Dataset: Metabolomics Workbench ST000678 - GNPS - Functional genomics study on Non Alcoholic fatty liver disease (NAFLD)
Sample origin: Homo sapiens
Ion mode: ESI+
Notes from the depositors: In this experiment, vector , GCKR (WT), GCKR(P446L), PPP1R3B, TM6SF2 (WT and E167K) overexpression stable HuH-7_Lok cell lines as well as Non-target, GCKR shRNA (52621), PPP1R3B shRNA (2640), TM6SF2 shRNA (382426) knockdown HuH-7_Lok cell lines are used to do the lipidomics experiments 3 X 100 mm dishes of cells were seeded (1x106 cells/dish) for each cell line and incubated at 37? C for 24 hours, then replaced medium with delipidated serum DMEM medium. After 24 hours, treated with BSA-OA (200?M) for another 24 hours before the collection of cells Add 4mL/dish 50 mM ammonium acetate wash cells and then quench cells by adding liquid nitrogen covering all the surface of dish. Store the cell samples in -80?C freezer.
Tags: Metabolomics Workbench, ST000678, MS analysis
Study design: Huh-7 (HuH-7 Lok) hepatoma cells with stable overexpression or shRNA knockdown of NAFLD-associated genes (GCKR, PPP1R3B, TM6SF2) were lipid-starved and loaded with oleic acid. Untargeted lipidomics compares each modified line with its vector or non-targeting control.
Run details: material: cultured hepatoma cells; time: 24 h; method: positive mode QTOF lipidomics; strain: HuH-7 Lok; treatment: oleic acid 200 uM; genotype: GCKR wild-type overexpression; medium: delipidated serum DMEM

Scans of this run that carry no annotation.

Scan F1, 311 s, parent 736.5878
184.0727 / 0.15; 678.5067 / 1.00

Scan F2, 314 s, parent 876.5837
59.0648 / 0.01; 184.0717 / 0.02; 339.2840 / 0.02; 377.3046 / 0.01; 386.2787 / 0.01; 534.4851 / 0.01; 576.5020 / 0.01; 577.5229 / 0.11; 599.5034 / 0.58; 603.5378 / 0.03; 603.5543 / 0.01; 701.4400 / 0.01; 776.5856 / 0.02; 784.5777 / 0.01; 816.4716 / 0.01; 818.5297 / 0.01; 818.6049 / 0.06; 818.6386 / 0.01; 841.5378 / 0.01; 858.5794 / 0.03; 858.6285 / 0.01; 859.5405 / 0.12; 859.6274 / 0.01; 876.5827 / 1.00

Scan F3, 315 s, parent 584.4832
156.0773 / 0.06; 176.1634 / 0.02; 193.1785 / 0.03; 222.1845 / 0.51; 225.0070 / 0.05; 238.1827 / 0.33; 240.1979 / 0.11; 256.1890 / 0.08; 256.2583 / 0.02; 256.2659 / 0.13; 311.2500 / 0.04; 311.2631 / 0.12; 325.2752 / 0.04; 332.2857 / 0.03; 333.3071 / 0.04; 339.2834 / 0.09; 418.4094 / 0.12; 418.4209 / 0.12; 431.4053 / 0.22; 449.4208 / 0.07; 460.4121 / 0.04; 478.4254 / 0.96; 494.4102 / 0.31; 507.3317 / 0.03; 548.4846 / 0.06; 549.4418 / 0.32; 566.4789 / 1.00; 566.5213 / 0.06; 566.5383 / 0.08; 567.4626 / 0.08; 584.4916 / 0.89

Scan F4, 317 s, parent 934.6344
415.1722 / 0.03; 471.2383 / 0.05; 527.3019 / 0.08; 563.2189 / 0.01; 563.2585 / 0.01; 581.2461 / 0.05; 583.3428 / 0.01; 583.3723 / 0.02; 619.2937 / 0.02; 637.3036 / 0.07; 639.4236 / 0.02; 675.3312 / 0.01; 675.3564 / 0.03; 693.3635 / 0.11; 728.5157 / 0.01; 731.4135 / 0.07; 749.4268 / 0.19; 787.4907 / 0.01; 805.4875 / 0.07; 805.5334 / 0.02; 843.5389 / 0.01; 852.5417 / 0.01; 861.5543 / 0.03; 874.4513 / 0.01; 874.4885 / 0.01; 899.5768 / 0.01; 917.6411 / 0.01; 934.6426 / 1.00

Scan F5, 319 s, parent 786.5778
184.0720 / 0.19; 339.2898 / 0.01; 601.5159 / 0.01; 627.5331 / 0.05; 645.5400 / 0.17; 726.5069 / 0.01; 728.5225 / 1.00; 768.5444 / 0.02; 786.5685 / 0.98

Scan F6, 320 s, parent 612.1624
73.0452 / 0.01; 207.0335 / 0.05; 223.0615 / 0.21; 248.9930 / 0.04; 267.0018 / 0.11; 281.0496 / 0.78; 297.0826 / 0.49; 299.0666 / 0.10; 355.0738 / 0.87; 355.0941 / 0.06; 371.1046 / 0.24; 373.0825 / 0.07; 595.1400 / 0.27; 595.1815 / 0.04; 595.3640 / 0.01; 612.1664 / 1.00

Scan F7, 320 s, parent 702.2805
125.0004 / 0.02; 184.0728 / 1.00; 185.0770 / 0.14; 429.1007 / 0.02; 516.4781 / 0.04; 517.4694 / 0.01; 543.4301 / 0.02; 640.4591 / 0.04; 640.4875 / 0.01; 643.4924 / 0.02; 667.4337 / 0.01; 677.5613 / 0.11; 684.5455 / 0.02; 699.5419 / 0.28; 700.3344 / 0.02; 700.5552 / 0.03

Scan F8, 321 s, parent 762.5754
184.0730 / 0.14; 621.5471 / 0.02; 704.5246 / 1.00; 762.5756 / 0.27

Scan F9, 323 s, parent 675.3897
184.0727 / 1.00; 534.4655 / 0.15; 657.5382 / 0.04

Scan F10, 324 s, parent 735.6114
184.0725 / 0.25; 185.0744 / 0.01; 313.2747 / 0.02; 314.2776 / 0.01; 339.2885 / 0.08; 340.2928 / 0.09; 549.4891 / 0.12; 550.4901 / 0.98; 576.5094 / 0.04; 594.4598 / 0.02; 595.4683 / 0.01; 595.4900 / 0.01; 677.5569 / 1.00

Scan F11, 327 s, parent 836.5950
184.0737 / 0.06; 256.2667 / 0.01; 494.4954 / 0.19; 512.5041 / 0.39; 576.5040 / 0.04; 649.5176 / 0.10; 650.5240 / 0.17; 651.5262 / 1.00; 674.5590 / 0.02; 705.5232 / 0.02; 754.5374 / 0.05; 778.5398 / 0.42

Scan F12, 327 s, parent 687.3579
184.0726 / 0.03; 279.1597 / 0.01; 280.1658 / 0.01; 286.2384 / 0.01; 311.2650 / 0.01; 391.2816 / 0.01; 392.2873 / 0.01; 545.4600 / 0.11; 546.4606 / 1.00

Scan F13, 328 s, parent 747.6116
184.0722 / 0.25; 339.2914 / 0.02; 340.2959 / 0.01; 575.5038 / 0.21; 689.5591 / 1.00; 730.5496 / 0.02

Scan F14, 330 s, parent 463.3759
109.0655 / 0.01; 123.1160 / 0.02; 139.0759 / 0.05; 151.0763 / 0.01; 165.0882 / 0.11; 177.0925 / 0.19; 179.0643 / 0.02; 193.0867 / 0.04; 193.1142 / 0.04; 197.0807 / 0.02; 203.1452 / 0.01; 203.1810 / 0.01; 211.0942 / 0.04; 217.1236 / 0.03; 338.3330 / 0.02; 342.0244 / 0.05; 385.3416 / 0.05; 403.3559 / 0.15; 417.3778 / 0.05; 427.3600 / 0.08; 445.3699 / 0.61; 446.1182 / 0.04; 463.3744 / 1.00

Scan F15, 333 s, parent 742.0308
86.0973 / 0.01; 124.9995 / 0.01; 146.9810 / 0.02; 184.0721 / 0.47; 185.0807 / 0.03; 476.3054 / 0.05; 477.3331 / 0.02; 547.4807 / 0.06; 548.4721 / 0.02; 558.4574 / 0.01; 569.4540 / 0.11; 570.4609 / 0.06; 570.4910 / 0.02; 693.4471 / 0.16; 694.4527 / 0.12; 694.4829 / 0.02; 728.2167 / 0.02; 729.1768 / 0.02; 729.5046 / 0.01; 730.5364 / 0.97; 731.5375 / 1.00; 742.0260 / 0.24

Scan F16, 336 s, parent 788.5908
184.0728 / 0.13; 603.5223 / 0.01; 647.5007 / 0.02; 730.5396 / 1.00; 788.5915 / 0.23

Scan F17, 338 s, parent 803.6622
184.0722 / 0.02; 203.1406 / 0.02; 204.1464 / 0.02; 219.1738 / 1.00; 220.1770 / 0.81; 221.1800 / 0.20; 620.4741 / 0.03; 730.4661 / 0.05; 744.4641 / 0.03; 786.5316 / 0.35; 800.9918 / 0.02; 803.6704 / 0.01

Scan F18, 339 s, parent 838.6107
184.0722 / 0.11; 649.5193 / 0.02; 653.5431 / 0.02; 697.5035 / 0.01; 780.5524 / 1.00; 838.6036 / 0.27

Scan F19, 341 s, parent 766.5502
184.0723 / 0.28; 239.2380 / 0.02; 311.2596 / 0.09; 313.2726 / 1.00; 338.2149 / 0.04; 339.2896 / 0.95; 339.3186 / 0.03; 341.3059 / 0.10; 341.3228 / 0.02; 569.4503 / 0.04; 576.4964 / 0.02; 577.5098 / 0.18; 619.4752 / 0.03; 623.4760 / 0.03; 623.5051 / 0.08; 624.4807 / 0.03; 624.4998 / 0.06; 625.5117 / 0.55; 708.5412 / 0.03; 713.4855 / 0.04; 713.5424 / 0.03; 730.5432 / 0.29; 731.5140 / 0.14; 731.5479 / 0.04; 743.4644 / 0.04; 749.5309 / 0.72; 752.5110 / 0.08; 752.5330 / 0.13; 753.5207 / 0.05; 754.5256 / 0.03; 757.5527 / 0.06; 758.5311 / 0.02; 758.5893 / 0.04

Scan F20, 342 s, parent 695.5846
127.0043 / 0.01; 184.0756 / 0.11; 185.0759 / 0.09; 186.0770 / 0.10; 187.0873 / 0.03; 554.4808 / 0.01; 580.5194 / 0.02; 580.5386 / 0.10; 580.5666 / 0.01; 695.5892 / 1.00

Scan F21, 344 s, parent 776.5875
184.0728 / 0.19; 339.2892 / 0.16; 340.2930 / 0.17; 604.5350 / 0.01; 718.5392 / 1.00; 776.5805 / 0.72

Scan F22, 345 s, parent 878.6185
313.2743 / 0.04; 377.3109 / 0.01; 387.2873 / 0.01; 536.5047 / 0.03; 601.5203 / 1.00; 860.6010 / 0.02; 861.5537 / 0.15

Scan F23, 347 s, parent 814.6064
184.0727 / 0.10; 629.5494 / 0.02; 756.5516 / 1.00; 814.6077 / 0.26

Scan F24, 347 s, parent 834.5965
184.0722 / 0.41; 339.2899 / 0.02; 398.2805 / 0.02; 563.3504 / 0.06; 576.3613 / 0.04; 632.4302 / 0.03; 647.4381 / 0.05; 649.5203 / 1.00; 660.4662 / 0.03; 675.4780 / 0.10; 676.4510 / 0.08; 703.5519 / 0.04; 703.5876 / 0.05; 704.5068 / 0.03; 705.3778 / 0.03; 706.5197 / 0.03; 720.4648 / 0.03; 720.4935 / 0.02; 761.4471 / 0.04; 788.5875 / 0.04

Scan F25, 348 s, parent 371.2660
86.0942 / 0.03; 118.9170 / 0.06; 129.0541 / 0.06; 162.9454 / 0.53; 222.0200 / 0.08; 264.2734 / 0.10; 294.2136 / 0.05; 354.3750 / 0.03; 362.2654 / 0.49; 371.2651 / 1.00

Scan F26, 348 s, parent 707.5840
86.0973 / 0.01; 124.9994 / 0.04; 184.0728 / 1.00; 185.0758 / 0.30; 186.0775 / 0.03; 705.2836 / 0.05

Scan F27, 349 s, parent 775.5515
184.0741 / 0.04; 339.2887 / 1.00; 589.5206 / 0.01; 590.5237 / 0.13; 603.5333 / 0.03; 730.5266 / 0.01; 739.5306 / 0.02; 757.5373 / 0.07; 775.5594 / 0.72

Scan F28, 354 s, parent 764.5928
184.0728 / 0.16; 578.5209 / 0.01; 579.5236 / 0.05; 623.5011 / 0.19; 706.5369 / 1.00

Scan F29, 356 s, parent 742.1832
184.0673 / 0.12; 184.0728 / 0.33; 184.0792 / 0.22; 549.4826 / 0.17; 573.4937 / 0.25; 599.4980 / 0.35; 601.5219 / 1.00; 706.5624 / 0.19; 725.5292 / 0.19; 727.5818 / 0.57; 728.5319 / 0.48; 729.5094 / 0.29; 729.5780 / 0.29; 733.5425 / 0.67; 733.5693 / 0.19; 735.5699 / 0.38

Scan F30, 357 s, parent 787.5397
184.0710 / 0.08; 313.2679 / 0.01; 314.2734 / 0.01; 339.2904 / 0.01; 342.3015 / 0.01; 601.5233 / 0.13; 602.5236 / 0.74; 646.4762 / 0.03; 646.5286 / 0.01; 647.5070 / 0.05; 729.5361 / 0.02; 729.5844 / 0.19; 744.4584 / 0.01; 770.5465 / 0.01; 787.5416 / 1.00
